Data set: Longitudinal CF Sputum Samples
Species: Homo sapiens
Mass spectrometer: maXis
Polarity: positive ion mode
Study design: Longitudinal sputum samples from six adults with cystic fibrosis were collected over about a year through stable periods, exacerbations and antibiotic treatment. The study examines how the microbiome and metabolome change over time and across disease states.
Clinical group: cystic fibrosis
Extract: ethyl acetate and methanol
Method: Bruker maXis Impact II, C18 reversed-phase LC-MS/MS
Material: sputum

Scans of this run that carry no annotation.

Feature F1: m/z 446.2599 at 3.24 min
peakList = [(86.0918,1.000),(129.0987,0.697),(120.0774,0.694),(110.0680,0.626),(198.0862,0.626),(84.0750,0.426),(217.0797,0.421),(188.1026,0.395),(72.0755,0.394),(216.0961,0.385),(171.0733,0.324),(189.0862,0.304),(102.0504,0.267),(132.0997,0.259),(129.0625,0.247),(199.1052,0.242),(136.0731,0.240),(215.1377,0.240),(143.0779,0.237),(229.1553,0.236),(201.1211,0.236),(173.1270,0.222)]

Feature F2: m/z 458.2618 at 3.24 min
peakList = [(215.1380,1.000),(70.0595,0.346),(86.0917,0.281),(129.0994,0.222),(72.0753,0.220),(216.1406,0.147),(84.0756,0.124),(345.2234,0.093),(136.0718,0.086),(84.0404,0.082),(229.1531,0.080),(110.0674,0.078),(155.0794,0.058),(201.1239,0.057),(117.0624,0.055),(169.1319,0.055),(120.0785,0.051),(131.0806,0.050),(197.1265,0.050),(112.0836,0.049),(116.0673,0.048),(441.2783,0.047)]

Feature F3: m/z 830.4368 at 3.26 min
peakList = [(330.1409,1.000),(429.2122,0.812),(528.2773,0.318),(101.0664,0.235),(412.1848,0.168),(202.0819,0.159),(331.1416,0.155),(86.0927,0.152),(228.1310,0.148),(830.4311,0.148),(226.1186,0.143),(430.2097,0.142),(186.0860,0.137),(384.1861,0.135),(313.1154,0.133),(511.2507,0.133),(302.1539,0.128),(129.0978,0.119),(500.2797,0.119),(285.1563,0.107),(243.1072,0.106),(200.1418,0.103)]

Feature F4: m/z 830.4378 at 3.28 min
peakList = [(330.1409,1.000),(429.2111,0.819),(528.2773,0.280),(101.0676,0.252),(202.0811,0.187),(129.0981,0.167),(430.2164,0.166),(313.1120,0.162),(228.1328,0.151),(367.1595,0.143),(486.2626,0.143),(714.3823,0.140),(302.1428,0.129),(219.1092,0.128),(402.2312,0.128),(401.2183,0.114),(229.1189,0.113),(155.0788,0.110),(285.1567,0.107),(830.4408,0.106),(266.1132,0.101),(384.1888,0.091)]

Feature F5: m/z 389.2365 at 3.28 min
peakList = [(86.0914,1.000),(129.0994,0.669),(84.0761,0.388),(120.0779,0.378),(136.0734,0.346),(116.0676,0.314),(110.0683,0.232),(72.0745,0.229),(70.0602,0.182),(215.1349,0.160),(84.0408,0.152),(226.1154,0.149),(305.1597,0.147),(167.0844,0.135),(173.1270,0.134),(263.1414,0.133),(102.0477,0.125),(143.1168,0.121),(209.0900,0.116),(130.1015,0.110),(155.1146,0.106),(130.0611,0.105)]

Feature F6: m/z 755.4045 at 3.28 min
peakList = [(230.1123,1.000),(413.2164,0.417),(343.1981,0.375),(526.2991,0.313),(498.3061,0.299),(86.0918,0.275),(385.2192,0.256),(314.1475,0.254),(200.0993,0.233),(368.1966,0.231),(325.1508,0.229),(297.1553,0.209),(214.1186,0.203),(398.2397,0.201),(285.1570,0.176),(527.3087,0.161),(438.2358,0.153),(396.1874,0.150),(327.2051,0.145),(481.2758,0.139),(257.1264,0.130),(427.2310,0.118)]

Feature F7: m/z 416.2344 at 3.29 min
peakList = [(86.0916,1.000),(129.0994,0.671),(187.1427,0.357),(84.0760,0.308),(186.1217,0.266),(110.0670,0.245),(72.0763,0.163),(201.1218,0.142),(70.0590,0.137),(173.1276,0.134),(84.0398,0.128),(198.0750,0.127),(101.0665,0.125),(74.0543,0.122),(157.1320,0.122),(120.0774,0.113),(118.0831,0.112),(87.0505,0.110),(283.1408,0.099),(132.0994,0.091),(199.1068,0.089),(115.0456,0.088)]

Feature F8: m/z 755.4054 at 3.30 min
peakList = [(230.1131,1.000),(413.2155,0.441),(343.1965,0.397),(526.2978,0.354),(200.1010,0.259),(385.2221,0.238),(129.0984,0.238),(314.1463,0.236),(285.1579,0.232),(325.1524,0.216),(214.1176,0.215),(231.1156,0.190),(498.3033,0.187),(327.2048,0.168),(755.4005,0.167),(410.2418,0.164),(86.0918,0.161),(398.2360,0.159),(368.1945,0.156),(342.1788,0.147),(211.1424,0.145),(297.1512,0.142)]

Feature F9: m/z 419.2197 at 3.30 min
peakList = [(187.1431,1.000),(86.0922,0.685),(129.0994,0.427),(120.0775,0.384),(84.0760,0.306),(110.0688,0.202),(70.0606,0.194),(172.0694,0.185),(74.0548,0.183),(143.1143,0.181),(142.1196,0.174),(127.0466,0.152),(260.1396,0.152),(186.1223,0.128),(175.1179,0.116),(101.0662,0.113),(72.0750,0.107),(84.0403,0.106),(118.0838,0.105),(136.0746,0.097),(87.0525,0.094),(188.1447,0.092)]

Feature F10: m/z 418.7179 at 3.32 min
peakList = [(187.1434,1.000),(86.0919,0.788),(129.1003,0.365),(120.0777,0.305),(84.0765,0.298),(101.0665,0.220),(143.1146,0.209),(172.0699,0.189),(142.1197,0.182),(110.0672,0.177),(74.0555,0.175),(84.0388,0.153),(72.0752,0.136),(70.0595,0.126),(305.1631,0.117),(118.0828,0.109),(228.1344,0.105),(87.0513,0.104),(175.1170,0.096),(188.1477,0.086),(127.0486,0.084),(260.1405,0.083)]

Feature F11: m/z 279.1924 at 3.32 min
peakList = [(197.1026,1.000),(86.0919,0.816),(124.0837,0.779),(156.0097,0.569),(108.0408,0.550),(204.0425,0.518),(186.0323,0.450),(214.1279,0.297),(232.1383,0.282),(140.0796,0.259),(115.0827,0.253),(213.1150,0.187),(112.0827,0.152),(225.1698,0.128),(70.0599,0.124),(172.1066,0.110),(120.0764,0.104),(95.0555,0.102),(198.1034,0.100),(129.0987,0.099),(92.0453,0.097),(231.1682,0.094)]

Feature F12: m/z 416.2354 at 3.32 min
peakList = [(86.0923,1.000),(187.1430,0.931),(129.0993,0.669),(143.1153,0.589),(110.0669,0.439),(120.0769,0.377),(228.1336,0.293),(101.0657,0.287),(84.0758,0.271),(142.1189,0.270),(172.0703,0.226),(84.0406,0.215),(183.1089,0.203),(70.0597,0.202),(118.0833,0.196),(305.1613,0.194),(229.1188,0.184),(102.0517,0.177),(127.0465,0.173),(112.0828,0.154),(136.0731,0.147),(269.1204,0.145)]

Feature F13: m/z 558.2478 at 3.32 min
peakList = [(215.1392,1.000),(203.1202,0.927),(129.0996,0.832),(86.0911,0.816),(230.1143,0.665),(155.0800,0.538),(158.0982,0.444),(171.1111,0.417),(120.0784,0.392),(70.0598,0.356),(310.1890,0.355),(110.0677,0.340),(136.0729,0.324),(104.0487,0.305),(214.1178,0.293),(201.1238,0.282),(243.1360,0.270),(458.3093,0.259),(84.0392,0.243),(189.0693,0.240),(213.0868,0.240),(101.0666,0.224)]

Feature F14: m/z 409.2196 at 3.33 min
peakList = [(129.0999,1.000),(86.0918,0.713),(136.0731,0.665),(120.0774,0.514),(186.1245,0.376),(84.0761,0.362),(110.0679,0.272),(84.0412,0.267),(102.0519,0.247),(251.1012,0.185),(132.1009,0.149),(201.1217,0.115),(195.1096,0.102),(167.0835,0.096),(225.0992,0.093),(243.1331,0.090),(70.0602,0.088),(191.0815,0.088),(231.0963,0.085),(208.0722,0.084),(241.0829,0.081),(252.1053,0.080)]

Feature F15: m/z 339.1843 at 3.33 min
peakList = [(129.0995,1.000),(84.0765,0.454),(86.0918,0.403),(70.0599,0.387),(175.1175,0.320),(159.0899,0.264),(120.0780,0.231),(186.1194,0.154),(110.0696,0.128),(141.0971,0.127),(299.1491,0.117),(127.0469,0.108),(127.0827,0.107),(116.0672,0.104),(85.0358,0.102),(136.0742,0.096),(158.0937,0.091),(187.1460,0.089),(130.1030,0.075),(327.1504,0.073),(207.0774,0.072),(130.0624,0.070)]

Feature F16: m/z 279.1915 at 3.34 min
peakList = [(120.0778,1.000),(86.0918,0.270),(124.0846,0.211),(197.1022,0.183),(156.0088,0.163),(108.0404,0.156),(204.0424,0.137),(186.0316,0.113),(121.0805,0.086),(213.1140,0.059),(140.0800,0.055),(214.1270,0.055),(103.0496,0.052),(115.0839,0.049),(232.1402,0.049),(112.0834,0.046),(122.0683,0.040),(70.0597,0.035),(84.0762,0.031),(92.0459,0.029),(172.1063,0.029),(129.1010,0.027)]

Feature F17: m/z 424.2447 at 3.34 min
peakList = [(136.0727,1.000),(120.0784,0.886),(129.0997,0.812),(86.0917,0.521),(84.0774,0.343),(102.0518,0.241),(265.1170,0.221),(110.0671,0.211),(247.1071,0.211),(231.0970,0.203),(203.0992,0.201),(201.1243,0.160),(70.0596,0.159),(137.0772,0.155),(112.0842,0.153),(399.2354,0.145),(229.1212,0.143),(199.1804,0.130),(195.0755,0.127),(84.0391,0.124),(183.1477,0.124),(113.0673,0.117)]

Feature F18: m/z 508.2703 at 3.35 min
peakList = [(223.1552,1.000),(110.0674,0.689),(251.1511,0.374),(129.0995,0.330),(86.0929,0.326),(120.0766,0.326),(136.0731,0.259),(361.2007,0.243),(70.0597,0.220),(201.1226,0.209),(178.1305,0.205),(242.1508,0.168),(84.0770,0.152),(84.0381,0.119),(102.0505,0.117),(159.0872,0.117),(379.2151,0.104),(138.0642,0.102),(224.1590,0.102),(243.1324,0.093),(173.1265,0.086),(217.0813,0.086)]

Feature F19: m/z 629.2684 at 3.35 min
peakList = [(229.1547,1.000),(86.0910,0.387),(136.0724,0.310),(102.0508,0.243),(228.1368,0.224),(285.1581,0.212),(110.0690,0.210),(70.0604,0.186),(129.1004,0.181),(309.1458,0.155),(260.0882,0.152),(259.0901,0.137),(173.0886,0.135),(203.1026,0.132),(201.0892,0.131),(150.0569,0.131),(331.1289,0.126),(266.1144,0.124),(183.1107,0.122),(84.0769,0.121),(230.1575,0.120),(249.1252,0.115)]

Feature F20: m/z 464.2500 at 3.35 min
peakList = [(201.1229,1.000),(136.0730,0.934),(86.0916,0.673),(110.0676,0.638),(120.0779,0.619),(165.0531,0.368),(314.6752,0.316),(215.1384,0.298),(182.0793,0.258),(129.1008,0.237),(84.0763,0.234),(70.0597,0.226),(357.2206,0.213),(112.0831,0.199),(253.1654,0.199),(454.2459,0.199),(268.1808,0.192),(202.1234,0.165),(299.7079,0.163),(88.0339,0.162),(174.0840,0.156),(285.2037,0.154)]

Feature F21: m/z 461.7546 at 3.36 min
peakList = [(201.1222,1.000),(86.0916,0.833),(136.0728,0.785),(110.0671,0.502),(165.0523,0.338),(314.6761,0.270),(129.0994,0.261),(215.1389,0.246),(253.1658,0.244),(112.0830,0.243),(357.2206,0.240),(70.0604,0.238),(84.0760,0.215),(402.2476,0.210),(120.0770,0.203),(182.0788,0.199),(157.1064,0.173),(229.1193,0.164),(299.7069,0.163),(115.0835,0.163),(268.1787,0.161),(400.2299,0.153)]

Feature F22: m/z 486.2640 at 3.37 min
peakList = [(86.0922,1.000),(203.1015,0.999),(129.0994,0.806),(84.0401,0.600),(183.1486,0.599),(70.0599,0.574),(102.0514,0.481),(231.0990,0.422),(84.0769,0.421),(211.1437,0.346),(140.0677,0.344),(197.1271,0.308),(141.1004,0.307),(173.0902,0.267),(110.0675,0.252),(226.1544,0.249),(325.1876,0.226),(185.0894,0.215),(155.0785,0.205),(136.0726,0.202),(101.0672,0.200),(183.1146,0.197)]

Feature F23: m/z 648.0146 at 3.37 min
peakList = [(203.1019,1.000),(231.0979,0.796),(129.0986,0.343),(183.1473,0.340),(86.0918,0.278),(70.0596,0.263),(325.1873,0.250),(140.0688,0.201),(136.0725,0.187),(211.1405,0.180),(185.0896,0.166),(187.0703,0.153),(226.1551,0.149),(102.0512,0.142),(110.0662,0.140),(84.0755,0.135),(232.1006,0.128),(74.0542,0.124),(215.1359,0.123),(302.1349,0.120),(201.1266,0.118),(197.1280,0.115)]

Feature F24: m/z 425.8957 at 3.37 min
peakList = [(110.0676,1.000),(129.0998,0.873),(215.1387,0.551),(84.0760,0.521),(136.0724,0.498),(399.2357,0.474),(86.0915,0.421),(381.2249,0.408),(70.0600,0.396),(124.0861,0.336),(199.1070,0.257),(112.0828,0.243),(115.0831,0.235),(253.1666,0.229),(72.0748,0.215),(197.1270,0.210),(221.1017,0.210),(84.0392,0.209),(102.0505,0.180),(183.1481,0.176),(227.1006,0.174),(159.0889,0.172)]

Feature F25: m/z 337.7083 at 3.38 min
peakList = [(120.0779,1.000),(191.1160,0.146),(129.0999,0.104),(121.0813,0.097),(86.0917,0.085),(84.0766,0.075),(110.0689,0.065),(265.1548,0.041),(136.0738,0.038),(72.0760,0.030),(84.0401,0.030),(219.1455,0.027),(70.0596,0.025),(130.0847,0.024),(103.0502,0.024),(240.1316,0.022),(226.1166,0.021)]

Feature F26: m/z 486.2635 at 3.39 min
peakList = [(86.0921,1.000),(129.0989,0.673),(203.1021,0.653),(70.0602,0.521),(110.0675,0.457),(102.0517,0.451),(84.0754,0.412),(231.0975,0.400),(84.0394,0.385),(183.1484,0.361),(140.0680,0.310),(243.1337,0.302),(201.1234,0.300),(185.0899,0.272),(211.1433,0.237),(215.1391,0.225),(101.0666,0.219),(141.0983,0.217),(74.0552,0.209),(132.0989,0.208),(183.1111,0.208),(136.0725,0.207)]

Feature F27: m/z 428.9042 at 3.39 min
peakList = [(129.0986,1.000),(84.0754,0.634),(124.0834,0.626),(136.0739,0.414),(86.0915,0.378),(133.0571,0.329),(110.0670,0.311),(70.0592,0.263),(120.0768,0.184),(247.1407,0.172),(246.1352,0.166),(183.1469,0.146),(209.1030,0.140),(281.1236,0.132),(130.1014,0.122),(186.1230,0.116),(338.1438,0.116),(221.1297,0.108),(84.0397,0.108),(112.0847,0.105),(197.1267,0.097),(217.0827,0.096)]

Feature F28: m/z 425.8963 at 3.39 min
peakList = [(129.0997,1.000),(110.0676,0.804),(84.0755,0.799),(136.0738,0.485),(70.0602,0.455),(120.0786,0.423),(381.2271,0.377),(124.0840,0.311),(86.0917,0.284),(215.1374,0.284),(133.0573,0.267),(399.2351,0.229),(186.1226,0.204),(84.0404,0.189),(102.0507,0.167),(209.0997,0.159),(247.1427,0.152),(72.0753,0.146),(183.1465,0.134),(221.1037,0.134),(253.1644,0.124),(159.0901,0.111)]

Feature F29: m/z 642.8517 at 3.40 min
peakList = [(129.0986,1.000),(84.0768,0.405),(234.1077,0.299),(124.0844,0.292),(548.2847,0.236),(120.0773,0.188),(86.0918,0.177),(136.0723,0.177),(110.0659,0.161),(183.1459,0.159),(281.1249,0.159),(201.1215,0.152),(243.1336,0.146),(133.0585,0.127),(203.1019,0.118),(229.1192,0.116),(217.0806,0.114),(70.0599,0.113),(463.2656,0.111),(322.1830,0.110),(209.1013,0.108),(642.8476,0.106)]

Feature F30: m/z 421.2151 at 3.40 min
peakList = [(120.0774,1.000),(110.0682,0.606),(129.0987,0.577),(136.0724,0.558),(86.0919,0.454),(84.0759,0.427),(173.1246,0.278),(70.0595,0.199),(159.0914,0.158),(84.0404,0.146),(175.1198,0.139),(260.1421,0.137),(141.0994,0.122),(201.1266,0.120),(102.0503,0.116),(72.0749,0.111),(258.1493,0.109),(207.1117,0.107),(166.0834,0.106),(197.1251,0.105),(213.1222,0.105),(244.0956,0.104)]

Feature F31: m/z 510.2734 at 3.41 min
peakList = [(110.0680,1.000),(120.0777,0.640),(129.0991,0.575),(86.0926,0.573),(116.0675,0.573),(474.2321,0.547),(136.0735,0.532),(84.0754,0.477),(72.0754,0.463),(118.0837,0.462),(223.1535,0.453),(446.2379,0.421),(345.1894,0.407),(84.0399,0.384),(251.1511,0.356),(280.1667,0.348),(328.1589,0.323),(227.1089,0.310),(70.0593,0.302),(189.1217,0.287),(74.0554,0.265),(215.1394,0.257)]

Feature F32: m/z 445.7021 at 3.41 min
peakList = [(120.0774,1.000),(159.0894,0.820),(110.0668,0.563),(86.0921,0.513),(136.0729,0.426),(173.1277,0.335),(324.1438,0.301),(129.0998,0.294),(170.0590,0.292),(275.1251,0.272),(132.0778,0.243),(165.0507,0.226),(130.0618,0.191),(416.1829,0.172),(70.0597,0.155),(182.0792,0.151),(229.1175,0.149),(84.0768,0.136),(201.1239,0.126),(285.1144,0.121),(239.1142,0.117),(314.1405,0.106)]

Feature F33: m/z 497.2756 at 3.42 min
peakList = [(136.0734,1.000),(86.0917,0.854),(201.1237,0.607),(129.1002,0.479),(120.0771,0.425),(399.2360,0.360),(268.1412,0.348),(166.0848,0.309),(84.0763,0.299),(110.0669,0.261),(112.0829,0.235),(228.1317,0.234),(438.7512,0.226),(251.1141,0.210),(267.1367,0.195),(240.1422,0.189),(286.1495,0.182),(357.2179,0.177),(137.0791,0.172),(70.0602,0.156),(129.0640,0.154),(84.0400,0.136)]

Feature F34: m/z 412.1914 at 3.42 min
peakList = [(136.0730,1.000),(251.1031,0.332),(267.1151,0.310),(222.0937,0.284),(86.0910,0.175),(104.0485,0.138),(281.1499,0.118),(146.0577,0.117),(129.0987,0.104),(110.0680,0.101),(137.0763,0.100),(120.0763,0.094),(70.0591,0.084),(206.0806,0.067),(191.0824,0.061),(187.1067,0.056),(121.0608,0.051),(148.0727,0.048),(84.0766,0.046),(135.0649,0.042),(102.0499,0.040),(223.0955,0.038)]

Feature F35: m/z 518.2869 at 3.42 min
peakList = [(129.0991,1.000),(86.0917,0.956),(102.0510,0.852),(173.0909,0.803),(84.0763,0.473),(120.0782,0.373),(136.0724,0.344),(201.0850,0.332),(110.0670,0.294),(84.0404,0.246),(516.3123,0.246),(173.1267,0.244),(70.0597,0.231),(112.0826,0.218),(215.1395,0.216),(202.0816,0.171),(270.1461,0.170),(132.0990,0.163),(201.1201,0.158),(229.1202,0.153),(272.1225,0.145),(345.1794,0.136)]

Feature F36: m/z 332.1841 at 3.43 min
peakList = [(136.0728,1.000),(129.0989,0.728),(86.0917,0.725),(120.0778,0.708),(201.1213,0.534),(84.0758,0.382),(232.1397,0.271),(202.1227,0.266),(91.0501,0.250),(115.0834,0.232),(119.0473,0.212),(157.1043,0.205),(70.0605,0.203),(110.0652,0.193),(112.0836,0.182),(173.1265,0.181),(327.2500,0.177),(287.2229,0.172),(256.1749,0.171),(116.0679,0.168),(215.0796,0.164),(130.0624,0.145)]

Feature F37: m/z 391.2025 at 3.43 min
peakList = [(127.0837,1.000),(175.0889,0.624),(86.0916,0.269),(189.1217,0.244),(143.1157,0.240),(104.0493,0.237),(120.0766,0.157),(129.0983,0.150),(84.0768,0.126),(132.0992,0.124),(203.0834,0.114),(70.0598,0.112),(110.0677,0.110),(136.0724,0.091),(128.0854,0.078),(72.0754,0.078),(330.1510,0.068),(102.0516,0.065),(82.0600,0.056),(189.0684,0.054),(229.1534,0.047),(320.1628,0.046)]

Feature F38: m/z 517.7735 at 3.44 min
peakList = [(173.0897,1.000),(129.0995,0.944),(102.0507,0.878),(86.0916,0.721),(201.0854,0.519),(110.0670,0.479),(136.0720,0.438),(84.0400,0.343),(173.1275,0.343),(84.0764,0.309),(201.1224,0.303),(120.0786,0.288),(230.1518,0.277),(155.0770,0.265),(215.1403,0.255),(270.1443,0.224),(226.1201,0.219),(147.0749,0.192),(70.0597,0.190),(185.1632,0.188),(187.0689,0.178),(345.1758,0.173)]

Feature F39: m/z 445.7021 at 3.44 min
peakList = [(86.0915,1.000),(120.0780,0.971),(159.0896,0.723),(110.0673,0.656),(129.0997,0.586),(136.0731,0.560),(70.0608,0.318),(201.1196,0.301),(84.0765,0.244),(132.0777,0.225),(173.1284,0.222),(229.1177,0.203),(72.0749,0.194),(275.1258,0.194),(170.0594,0.193),(235.1072,0.175),(130.0623,0.168),(416.1869,0.168),(84.0395,0.166),(197.1280,0.163),(215.1385,0.161),(102.0526,0.147)]

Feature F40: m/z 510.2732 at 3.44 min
peakList = [(110.0681,1.000),(129.0989,0.812),(136.0738,0.772),(86.0919,0.526),(120.0784,0.495),(72.0748,0.442),(216.0963,0.427),(102.0510,0.425),(244.0924,0.367),(223.1548,0.335),(251.1478,0.318),(116.0665,0.311),(84.0761,0.281),(70.0604,0.264),(84.0387,0.209),(166.0841,0.192),(199.0682,0.184),(132.0985,0.169),(215.1379,0.167),(201.1215,0.150),(265.1179,0.147),(113.0643,0.145)]

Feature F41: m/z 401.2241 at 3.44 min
peakList = [(86.0919,1.000),(110.0685,0.582),(129.0988,0.506),(358.1840,0.504),(173.1265,0.463),(215.1379,0.459),(120.0769,0.434),(70.0605,0.380),(132.0995,0.345),(84.0396,0.329),(102.0510,0.314),(136.0726,0.293),(112.0833,0.277),(341.1573,0.259),(159.0882,0.248),(145.0949,0.237),(84.0744,0.222),(72.0745,0.217),(141.1008,0.204),(201.1237,0.176),(173.0907,0.159),(143.1157,0.158)]

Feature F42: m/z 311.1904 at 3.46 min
peakList = [(110.0677,1.000),(86.0920,0.621),(235.1189,0.515),(166.0593,0.302),(157.1315,0.272),(207.1222,0.232),(209.1028,0.214),(181.1074,0.179),(162.1002,0.150),(70.0597,0.119),(236.1213,0.077),(138.0639,0.070),(136.0841,0.064),(287.1501,0.064),(306.1580,0.049),(111.0701,0.044),(129.0993,0.040),(304.1788,0.038),(93.0395,0.038),(219.0880,0.036),(237.0966,0.031),(120.0779,0.031)]

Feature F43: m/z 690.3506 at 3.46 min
peakList = [(435.1912,1.000),(251.1059,0.304),(185.1266,0.303),(185.0911,0.297),(268.1295,0.254),(436.1938,0.219),(506.2284,0.193),(286.1404,0.160),(157.1311,0.159),(157.0941,0.156),(167.0799,0.147),(189.0853,0.131),(169.0957,0.104),(338.1415,0.103),(417.1841,0.100),(150.0567,0.099),(233.0955,0.095),(256.1677,0.088),(256.1304,0.086),(70.0598,0.083),(399.1711,0.083),(141.0995,0.074)]

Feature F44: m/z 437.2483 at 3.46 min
peakList = [(120.0772,1.000),(110.0667,0.281),(129.0990,0.279),(235.1169,0.185),(86.0919,0.182),(265.1552,0.177),(145.0941,0.162),(136.0757,0.140),(155.0799,0.133),(221.1289,0.128),(166.0589,0.123),(207.1217,0.119),(70.0607,0.108),(84.0767,0.108),(121.0797,0.099),(84.0393,0.097),(209.0983,0.084),(173.0896,0.082),(231.1167,0.065),(100.0718,0.063),(219.1468,0.058),(223.1077,0.058)]

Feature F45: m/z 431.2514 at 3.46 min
peakList = [(215.1384,1.000),(86.0917,0.531),(187.1427,0.493),(157.1312,0.271),(70.0595,0.249),(229.1169,0.220),(120.0770,0.202),(129.0992,0.191),(84.0758,0.173),(110.0686,0.170),(143.1151,0.167),(183.1119,0.164),(173.1262,0.153),(185.1271,0.152),(136.0724,0.143),(72.0759,0.130),(229.1560,0.116),(132.0981,0.108),(201.1208,0.102),(84.0397,0.099),(243.1362,0.095),(102.0493,0.094)]

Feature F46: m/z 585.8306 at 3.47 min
peakList = [(129.0993,1.000),(84.0755,0.548),(136.0723,0.490),(124.0837,0.436),(548.2839,0.380),(200.1378,0.350),(86.0920,0.320),(201.1222,0.312),(247.1442,0.311),(228.1345,0.284),(110.0672,0.245),(120.0793,0.243),(102.0514,0.186),(211.1084,0.185),(274.1563,0.160),(338.1487,0.149),(479.2224,0.138),(155.1152,0.136),(183.1138,0.129),(70.0606,0.127),(116.0683,0.123),(209.1014,0.121)]

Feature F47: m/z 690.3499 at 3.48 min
peakList = [(435.1914,1.000),(185.1274,0.383),(251.1057,0.376),(268.1295,0.313),(185.0905,0.306),(157.1315,0.275),(436.1948,0.235),(506.2296,0.192),(286.1404,0.170),(189.0854,0.165),(157.0951,0.164),(70.0599,0.162),(338.1380,0.144),(167.0790,0.141),(169.0959,0.137),(233.0949,0.129),(150.0556,0.127),(256.1652,0.107),(399.1703,0.102),(141.0997,0.088),(190.0524,0.082),(256.1286,0.080)]

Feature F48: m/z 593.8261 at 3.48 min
peakList = [(229.1177,1.000),(129.0987,0.643),(84.0760,0.558),(183.1123,0.507),(84.0394,0.334),(86.0921,0.328),(118.0823,0.321),(455.3325,0.314),(406.7366,0.304),(101.0674,0.298),(483.3310,0.293),(242.1509,0.251),(230.1152,0.243),(102.0511,0.239),(397.7321,0.214),(342.2520,0.211),(171.1128,0.205),(197.1622,0.196),(370.2461,0.184),(242.1857,0.184),(241.0816,0.179),(212.1033,0.165)]

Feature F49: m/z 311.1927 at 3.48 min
peakList = [(110.0669,1.000),(129.0990,0.945),(86.0920,0.653),(235.1177,0.596),(136.0736,0.353),(84.0761,0.310),(157.1318,0.290),(166.0590,0.267),(207.1225,0.267),(72.0756,0.246),(209.1014,0.235),(162.0997,0.193),(120.0775,0.192),(181.1070,0.183),(211.1179,0.127),(70.0605,0.089),(306.1578,0.086),(138.0623,0.083),(292.1654,0.081),(111.0698,0.076),(130.1024,0.066),(256.1656,0.063)]

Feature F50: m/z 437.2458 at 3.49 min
peakList = [(120.0779,1.000),(129.0996,0.184),(86.0918,0.161),(84.0757,0.154),(121.0818,0.127),(265.1531,0.126),(110.0677,0.113),(145.0952,0.106),(70.0602,0.097),(221.1266,0.096),(84.0393,0.093),(155.0822,0.080),(136.0727,0.066),(173.0907,0.065),(173.1267,0.053),(166.0871,0.044),(181.1069,0.044),(215.1402,0.042),(103.0497,0.041),(158.0896,0.040),(74.0542,0.038),(100.0726,0.037)]

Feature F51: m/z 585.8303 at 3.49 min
peakList = [(129.0995,1.000),(84.0762,0.429),(124.0834,0.339),(548.2850,0.286),(136.0732,0.229),(247.1427,0.226),(200.1389,0.185),(86.0917,0.182),(228.1338,0.155),(540.3124,0.136),(463.2654,0.128),(110.0671,0.127),(120.0771,0.123),(338.1439,0.118),(491.2614,0.111),(479.2248,0.106),(183.1113,0.095),(215.1396,0.095),(322.1901,0.095),(281.1232,0.094),(70.0607,0.089),(183.1482,0.088)]

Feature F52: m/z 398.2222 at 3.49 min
peakList = [(110.0674,1.000),(86.0914,0.732),(252.1087,0.502),(337.1969,0.241),(224.1130,0.219),(365.1941,0.201),(223.1556,0.142),(167.0911,0.127),(195.0879,0.120),(234.0988,0.116),(178.1305,0.113),(129.0987,0.111),(185.1629,0.087),(122.0677,0.080),(116.0670,0.079),(251.1514,0.079),(120.0778,0.078),(199.1779,0.076),(253.1120,0.076),(84.0771,0.070),(136.0718,0.064),(72.0750,0.064)]

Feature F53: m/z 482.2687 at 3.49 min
peakList = [(86.0917,1.000),(120.0780,0.536),(136.0727,0.529),(110.0672,0.494),(84.0762,0.344),(129.0989,0.340),(70.0600,0.284),(102.0518,0.206),(203.1011,0.201),(223.1547,0.193),(183.1488,0.180),(457.2360,0.172),(127.0850,0.164),(173.1257,0.159),(166.0850,0.152),(84.0395,0.148),(211.1407,0.124),(141.1003,0.123),(197.1263,0.114),(169.0947,0.109),(173.0900,0.109),(231.1009,0.107)]

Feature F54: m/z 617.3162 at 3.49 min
peakList = [(86.0917,1.000),(320.1367,0.853),(129.0993,0.828),(259.0950,0.810),(229.1182,0.765),(110.0671,0.707),(143.1163,0.654),(231.0977,0.549),(292.1408,0.531),(171.1106,0.506),(228.1330,0.452),(215.1383,0.397),(241.0825,0.357),(183.1097,0.344),(84.0400,0.341),(102.0502,0.326),(242.1493,0.326),(120.0760,0.319),(136.0716,0.315),(201.1202,0.311),(216.0949,0.300),(321.1388,0.292)]

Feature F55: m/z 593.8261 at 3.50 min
peakList = [(84.0760,1.000),(229.1169,0.943),(129.0989,0.792),(86.0920,0.675),(84.0391,0.651),(183.1118,0.523),(101.0670,0.377),(242.1501,0.365),(230.1159,0.360),(102.0515,0.338),(118.0825,0.309),(136.0733,0.308),(455.3385,0.297),(370.2467,0.254),(197.1633,0.239),(72.0749,0.226),(110.0665,0.219),(483.3297,0.205),(342.2488,0.194),(213.0852,0.192),(241.0825,0.191),(120.0772,0.186)]

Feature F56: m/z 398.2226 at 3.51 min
peakList = [(110.0678,1.000),(86.0919,0.685),(252.1092,0.546),(224.1134,0.247),(337.2009,0.227),(365.1933,0.226),(178.1321,0.198),(167.0908,0.172),(223.1543,0.129),(195.0850,0.126),(234.0978,0.114),(199.1796,0.086),(111.0696,0.076),(185.1668,0.072),(129.0983,0.071),(253.1118,0.068),(251.1496,0.068),(173.0922,0.063),(87.0947,0.057),(116.0681,0.053),(120.0764,0.050),(263.1517,0.049)]

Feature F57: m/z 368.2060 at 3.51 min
peakList = [(120.0773,1.000),(129.0992,0.854),(84.0763,0.767),(86.0915,0.482),(159.0898,0.410),(102.0510,0.389),(173.1279,0.368),(170.0582,0.366),(84.0387,0.337),(217.1180,0.337),(110.0661,0.208),(298.1552,0.190),(70.0608,0.187),(201.0852,0.171),(177.1029,0.170),(141.0977,0.132),(72.0761,0.128),(132.0790,0.124),(136.0730,0.118),(155.1178,0.108),(90.0500,0.105),(185.1279,0.099)]

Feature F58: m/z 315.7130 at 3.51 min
peakList = [(129.0998,1.000),(86.0915,0.614),(84.0764,0.447),(186.1209,0.361),(120.0766,0.215),(130.1053,0.125),(132.1002,0.115),(110.0711,0.114),(157.1328,0.114),(72.0762,0.108),(84.0387,0.105),(233.1513,0.103),(211.1420,0.087),(210.1601,0.079),(256.1634,0.078),(187.1272,0.076),(70.0611,0.074),(269.1541,0.065),(143.1154,0.065),(185.1302,0.063),(197.1243,0.058),(173.1248,0.056)]

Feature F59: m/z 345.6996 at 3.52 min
peakList = [(120.0775,1.000),(86.0927,0.438),(287.1525,0.353),(187.1414,0.348),(129.0993,0.345),(70.0606,0.291),(84.0755,0.272),(112.0846,0.191),(217.1193,0.186),(115.0837,0.123),(110.0694,0.120),(304.1786,0.113),(191.1180,0.099),(211.1524,0.098),(116.0681,0.088),(157.1029,0.086),(228.1814,0.085),(101.0665,0.078),(155.0802,0.068),(245.1287,0.068),(136.0717,0.064),(199.1066,0.064)]

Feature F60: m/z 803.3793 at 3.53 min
peakList = [(415.2541,1.000),(311.1359,0.835),(245.0768,0.699),(555.2054,0.657),(242.1138,0.644),(224.1018,0.641),(668.2923,0.614),(371.1221,0.498),(573.2131,0.451),(185.0903,0.418),(217.0810,0.407),(167.0798,0.377),(329.1463,0.345),(70.0594,0.334),(327.2025,0.326),(280.1656,0.317),(231.1696,0.315),(424.2198,0.296),(298.1766,0.295),(686.3010,0.286),(309.1939,0.284),(396.2246,0.278)]
